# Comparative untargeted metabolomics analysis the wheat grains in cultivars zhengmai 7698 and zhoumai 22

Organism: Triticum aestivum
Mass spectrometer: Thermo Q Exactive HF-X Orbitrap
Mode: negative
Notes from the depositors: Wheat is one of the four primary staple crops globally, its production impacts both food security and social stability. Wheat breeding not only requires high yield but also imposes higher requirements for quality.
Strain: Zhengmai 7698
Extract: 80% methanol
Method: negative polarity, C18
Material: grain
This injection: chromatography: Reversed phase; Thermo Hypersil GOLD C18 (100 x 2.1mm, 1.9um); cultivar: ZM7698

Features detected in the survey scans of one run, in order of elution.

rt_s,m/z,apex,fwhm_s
27,145.9620,2.1e6,1
27,123.0076,1.5e6,1
29,145.9620,2.3e6,2
29,111.0076,1.4e6,15
31,161.0447,7.5e6,1
31,127.0025,1.4e6,5
31,136.0156,1.4e6,2
31,153.0185,1.1e6,44
31,166.9235,6.3e6,3
31,294.8854,5.2e6,2
31,310.8573,5.2e6,1
31,151.0392,4.8e6,6
31,170.8701,4.7e6,1
31,160.8412,4.4e6,1
31,162.8382,4.3e6,1
31,126.8799,4.0e6,1
31,181.0500,3.8e6,2
31,125.0233,3.5e6,11
31,502.8596,3.4e6,3
31,141.0183,3.1e6,20
31,112.9981,2.6e6,1
31,172.8672,2.6e6,1
31,232.9145,2.6e6,3
31,300.9022,1.8e6,3
31,131.0339,1.8e6,9
31,324.8813,1.7e6,1
31,159.0290,1.7e6,4
31,115.0389,1.7e6,3
31,378.8450,1.6e6,1
31,139.0027,1.6e6,13
31,134.0462,1.5e6,9
31,430.8611,1.5e6,1
31,136.9313,1.5e6,3
31,312.8552,1.5e6,1
31,176.9514,1.4e6,3
31,103.9191,1.3e6,1
31,129.0546,1.3e6,3
31,306.9188,1.3e6,3
31,114.0185,1.1e6,3
31,638.8349,1.1e6,2
